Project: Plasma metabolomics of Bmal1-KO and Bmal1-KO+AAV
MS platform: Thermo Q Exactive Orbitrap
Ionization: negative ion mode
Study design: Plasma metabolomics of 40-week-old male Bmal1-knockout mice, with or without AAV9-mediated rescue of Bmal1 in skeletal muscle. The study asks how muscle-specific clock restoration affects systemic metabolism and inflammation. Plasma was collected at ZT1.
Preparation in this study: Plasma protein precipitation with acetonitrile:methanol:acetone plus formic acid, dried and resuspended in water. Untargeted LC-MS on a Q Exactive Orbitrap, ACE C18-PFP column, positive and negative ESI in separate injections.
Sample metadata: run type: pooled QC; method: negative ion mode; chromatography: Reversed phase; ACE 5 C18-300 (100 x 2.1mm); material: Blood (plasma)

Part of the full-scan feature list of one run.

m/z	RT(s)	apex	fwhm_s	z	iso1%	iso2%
191.019	469	2.3e5	2	-	-	-
203.083	469	8.9e6	3	1	12	-
451.165	469	8.2e5	3	1	31	-
145.050	469	6.3e5	4	-	-	-
266.056	469	3.2e5	4	-	-	-
244.074	469	2.2e5	2	-	-	-
195.050	469	2.0e5	3	-	-	-
432.172	470	1.1e6	3	1	28	-
117.019	470	4.8e5	3	-	-	-
161.081	470	2.4e5	4	-	-	-
271.069	470	5.7e5	4	-	-	-
302.088	470	1.8e5	4	1	18	-
336.059	470	2.8e5	5	-	-	-
291.079	471	2.7e5	1	1	14	-
342.075	471	5.9e5	5	-	-	-
89.024	471	1.4e6	306	1	4	-
157.011	472	3.6e5	12	1	5	-
248.960	472	2.5e5	52	-	-	-
190.928	475	4.6e5	8	1	4	-
146.938	475	4.0e5	10	-	-	-
102.956	475	2.4e5	52	-	-	-
180.973	475	3.9e5	52	-	-	-
159.066	484	4.2e5	11	1	8	-
218.101	498	2.5e5	2	1	14	-
215.082	499	2.3e5	2	1	14	-
165.019	504	5.0e5	17	-	-	-
232.117	506	1.9e5	3	1	17	-
229.098	507	4.3e5	2	1	14	-
145.087	507	1.9e5	21	-	-	-
111.009	507	8.4e5	2	1	5	-
173.009	507	6.2e5	2	1	7	1
399.078	509	3.0e5	5	1	17	8
323.044	518	3.3e6	3	1	13	4
391.031	518	3.0e5	3	1	14	4
290.041	524	2.6e5	3	-	-	-
232.082	524	9.6e7	2	1	10	2
158.009	524	1.8e7	3	1	6	1
300.069	524	4.5e6	3	1	11	2
115.003	524	1.1e6	3	1	4	-
114.019	524	8.6e5	2	1	5	-
322.051	524	8.4e5	3	1	11	-
509.135	524	2.8e5	2	1	25	-
316.033	524	2.7e5	3	1	15	-
487.154	524	1.8e6	2	1	18	4
157.011	526	2.3e5	84	-	-	-
173.082	527	1.5e6	4	1	8	1
195.063	527	1.9e5	4	1	9	-
127.049	528	4.2e5	3	1	1	-
145.087	537	2.2e5	11	1	9	-
171.066	539	8.0e5	4	1	9	1
279.134	539	1.9e5	3	1	13	2
235.102	560	1.8e5	3	1	16	-
251.130	563	1.2e6	3	-	-	-
252.136	565	3.0e5	4	1	17	-
187.097	566	3.3e6	3	1	10	1
209.079	566	4.1e5	3	1	11	-
159.102	570	2.5e5	16	1	9	-
145.087	571	4.5e5	8	-	-	-
189.113	583	2.1e5	5	1	11	-
157.087	585	2.3e5	6	1	10	-
160.842	591	6.0e6	1	-	-	-
162.839	591	5.6e6	1	1	2	31
190.928	591	2.3e6	1	1	4	3
170.871	591	2.0e6	2	-	-	-
146.938	591	1.9e6	1	1	1	1
180.899	591	1.5e6	1	1	3	34
126.881	591	1.2e6	1	-	-	-
172.867	591	1.2e6	1	-	-	-
102.956	591	7.8e5	2	-	-	-
136.910	591	7.6e5	1	-	-	-
128.878	591	7.4e5	1	-	-	-
180.973	591	4.3e5	84	-	-	-
231.931	591	3.8e5	1	1	9	-
158.847	591	3.6e5	1	-	-	-
104.953	591	2.8e5	2	-	-	-
138.907	591	2.6e5	1	-	-	-
92.927	591	2.6e5	1	-	-	-
258.915	591	2.3e5	1	1	5	6
102.948	591	2.3e5	2	-	-	-
94.925	591	2.0e5	1	-	-	-
174.865	591	1.9e5	1	-	-	-
166.833	591	1.8e5	1	-	-	-
160.842	594	3.5e5	1	-	-	-
162.839	594	3.3e5	1	-	-	-
248.960	594	3.2e5	84	-	-	-
180.899	594	2.5e5	3	-	-	-
170.871	594	2.0e5	3	-	-	-
159.102	595	5.0e5	4	1	9	-
145.051	595	3.7e5	3	1	7	-
171.102	595	2.8e5	16	-	-	-
144.045	597	2.0e5	3	-	-	-
201.113	603	1.5e6	3	1	11	1
187.134	605	2.7e5	3	1	11	-
155.107	610	3.6e5	3	-	-	-
199.097	610	2.6e5	3	-	-	-
97.059	611	1.4e6	3	1	7	-
469.126	611	5.8e5	2	1	24	7
141.049	611	1.4e8	3	1	8	1
305.087	611	1.8e7	4	1	16	3
140.043	611	6.0e6	3	-	-	-
199.008	611	3.1e5	4	1	12	-
373.074	611	2.5e5	3	-	-	-
209.036	611	3.9e6	4	1	10	2
304.081	611	1.5e6	4	-	-	-
277.024	611	6.8e5	6	-	-	-
271.007	611	3.6e5	3	1	16	-
633.164	611	2.2e5	2	1	33	-
91.003	612	3.1e6	896	-	-	-
171.102	614	1.9e5	5	1	8	-
226.027	615	3.8e5	8	1	9	-
173.118	615	4.4e6	4	1	10	1
241.105	615	4.7e5	4	1	10	2
158.978	616	4.4e5	322	1	13	16
174.956	617	1.3e6	311	1	4	-
137.024	618	2.7e5	11	1	9	-
213.113	621	2.0e5	3	1	14	-
239.092	623	3.2e5	5	1	14	-
190.928	626	3.0e5	1	1	4	-
146.938	626	2.8e5	1	-	-	-
159.102	627	3.2e5	4	1	9	-
251.095	628	9.4e5	3	1	11	4
316.947	636	1.8e5	50	-	-	-
215.128	638	1.6e6	3	1	12	1
237.110	638	1.8e5	3	1	12	-
171.102	643	3.0e5	3	1	10	-
242.176	644	1.0e6	3	1	14	1
173.118	645	7.4e5	4	1	11	1
225.149	649	3.2e5	3	1	13	-
267.087	650	3.0e5	3	1	15	-
248.960	651	3.0e5	51	-	-	-
157.011	659	1.9e5	50	-	-	-
366.114	665	8.6e5	4	1	15	3
434.101	665	1.9e5	4	1	17	-
315.117	665	4.3e5	4	-	-	-
230.139	665	2.6e7	3	1	12	1
298.126	665	5.9e6	3	1	13	2
483.268	665	2.5e6	2	1	24	5
461.286	665	6.5e5	2	1	26	4
360.097	665	2.3e5	3	1	17	-
326.127	665	1.9e5	3	1	17	19
156.066	665	6.0e7	3	1	7	1
551.255	665	2.2e5	2	1	30	-
157.064	665	2.0e5	3	-	-	-
288.098	666	3.8e5	3	1	12	-
187.134	667	2.1e6	3	1	11	1
255.121	667	2.5e5	3	1	14	-
87.008	667	1.9e5	161	-	-	-
329.233	668	9.8e5	3	1	20	3
298.942	668	3.0e5	3	1	6	5
203.129	670	2.2e5	3	1	11	-
229.144	670	2.0e6	3	1	10	-
251.126	670	2.2e5	3	1	12	-
329.233	675	1.0e6	3	1	20	3
173.118	675	3.3e5	5	1	10	-
215.165	676	3.3e5	3	1	14	-
248.960	676	3.1e5	134	-	-	-
92.927	678	7.4e5	1	-	-	-
94.925	678	4.6e5	1	-	-	-
180.079	679	2.0e5	5	-	-	-
179.071	679	1.9e6	4	1	5	-
247.058	679	5.9e5	4	1	13	-
112.985	679	5.5e6	780	1	2	-
160.842	679	1.8e6	1	-	-	-
162.839	679	1.6e6	1	1	3	33
102.956	679	1.2e6	1	1	1	33
92.927	679	7.0e5	1	-	-	-
190.928	679	7.0e5	2	1	4	-
170.871	679	6.1e5	1	-	-	-
146.938	679	5.8e5	2	-	-	-
180.899	679	5.4e5	1	-	-	-
94.925	679	4.4e5	1	-	-	-
180.973	679	4.4e5	141	-	-	-
126.881	679	4.0e5	1	-	-	-
172.868	679	3.8e5	1	-	-	-
136.910	679	3.2e5	1	-	-	-
128.878	679	2.3e5	1	-	-	-
239.059	682	2.5e5	3	-	-	-
288.145	682	3.5e5	3	1	13	3
214.072	682	2.3e5	3	1	9	-
165.092	687	4.4e5	3	1	12	-
316.947	687	1.8e5	107	-	-	-
214.072	689	2.5e5	3	1	9	-
288.145	689	2.7e5	3	1	15	-
187.134	690	5.1e5	3	1	11	-
185.118	693	2.0e5	4	1	12	-
221.082	696	3.8e5	3	1	13	-
243.160	700	1.7e6	3	1	14	2
265.142	700	2.0e5	3	1	15	-
289.105	703	3.1e5	3	1	15	1
221.118	703	4.5e5	3	1	14	-
179.071	704	9.4e5	3	1	8	-
247.058	704	2.8e5	3	1	13	-
201.149	706	9.1e5	3	1	13	1
251.092	709	5.8e5	3	1	20	-
207.102	709	4.7e5	3	1	13	-
329.233	710	9.6e5	4	1	20	3
253.144	710	5.0e5	3	1	16	-
201.149	712	4.5e5	3	1	12	-
500.278	716	2.0e5	5	1	31	-
193.087	717	2.9e5	3	1	12	-
249.076	722	2.1e5	3	1	16	-
411.322	727	2.9e5	3	1	25	4
257.175	729	1.4e6	3	1	15	2
201.149	731	2.9e5	3	1	11	-
524.277	734	1.9e5	4	1	30	7
177.092	736	2.1e5	3	1	13	-
293.175	737	2.7e6	3	1	18	2
361.163	737	3.6e5	3	1	19	3
236.141	737	2.4e5	3	1	15	-
309.170	740	4.4e5	3	1	20	-
243.196	741	2.3e5	3	1	15	-
207.139	742	3.3e5	4	1	14	-
215.165	747	4.4e5	3	1	12	-
271.191	757	7.0e5	3	1	17	2
215.165	760	1.9e5	4	1	14	-
524.277	761	2.3e5	3	1	31	10
191.107	764	7.7e5	4	1	14	1
239.128	766	1.1e6	3	1	13	1
307.116	766	2.2e5	3	1	13	-
215.165	769	2.4e5	3	1	13	-
311.186	769	2.4e5	3	1	19	-
239.128	773	1.9e5	3	1	15	-
293.175	775	5.3e6	3	1	19	2
361.163	775	5.5e5	3	1	20	3
315.253	775	2.4e5	3	1	22	-
313.078	777	2.4e5	3	1	24	14
265.147	780	7.3e5	5	1	14	4
249.149	783	2.6e5	3	1	14	-
229.180	784	7.1e5	3	1	14	1
263.165	785	4.5e5	3	1	16	-
285.207	785	4.8e5	3	1	17	-
315.253	786	4.0e5	3	1	20	3
157.011	790	3.9e5	178	-	-	-
229.180	793	2.4e5	4	1	16	-
293.175	797	3.8e5	3	1	20	2
266.103	800	2.1e5	3	1	13	-
224.092	800	1.9e5	3	1	12	-
309.173	800	3.1e5	4	1	18	-
277.180	802	2.8e5	3	1	19	1
277.144	803	2.9e5	6	1	17	-
194.082	807	1.3e7	3	1	11	1
353.200	808	2.1e5	4	1	19	5
299.222	814	1.8e5	3	1	17	-
311.168	820	2.3e5	15	-	-	-
277.144	821	1.2e6	3	1	17	2
850.559	829	3.1e5	134	-	-	-
165.040	842	3.4e5	3	-	-	-
871.550	844	2.6e5	174	-	-	-
221.154	846	5.3e6	3	1	15	1
802.559	847	1.0e7	186	1	48	-
830.587	847	9.3e5	131	1	41	-
828.575	847	2.2e6	158	1	51	-
870.547	847	5.2e5	192	-	-	-
293.178	847	2.5e5	6	-	-	-
804.567	850	1.4e6	235	-	-	-
325.183	857	1.9e5	20	-	-	-
270.134	859	1.8e5	83	-	-	-
233.154	860	1.7e6	3	1	16	1
800.544	888	2.3e5	99	-	-	-
269.131	888	1.1e6	89	-	-	-
205.159	888	1.8e5	3	1	15	-
146.938	889	8.0e5	116	-	-	-
239.059	896	2.8e5	3	-	-	-
311.201	898	9.8e5	3	1	23	3
190.928	905	6.9e5	118	1	5	-
249.149	906	4.0e5	4	1	16	-
263.165	906	1.9e5	4	1	16	-
250.144	921	4.3e5	3	1	16	-
747.566	939	2.2e5	54	1	46	-
824.543	939	1.9e5	49	-	-	-
239.059	947	2.8e5	3	-	-	-
486.398	974	1.9e5	134	-	-	-
874.560	989	2.0e5	34	-	-	-
313.078	1006	2.2e5	3	1	26	15
805.571	1006	3.2e5	234	-	-	-
117.019	1010	1.8e5	181	1	6	-
854.590	1016	5.7e5	99	1	52	-
826.559	1017	1.1e6	74	1	51	-
144.923	1018	4.2e5	17	-	-	-
852.575	1018	3.1e5	19	-	-	-
115.920	1020	4.4e5	18	1	13	-
100.933	1020	2.1e5	17	-	-	-
117.928	1020	1.8e5	17	-	-	-
116.928	1020	1.5e6	20	-	-	-
84.008	1021	1.8e6	4	-	-	-
90.009	1021	4.9e5	1	-	-	-
83.024	1021	4.2e5	2	1	3	-
120.020	1021	3.0e5	1	-	-	-
80.001	1021	2.3e5	2	1	3	-
116.025	1021	2.2e5	1	1	5	-
73.016	1027	2.8e5	9	-	-	-
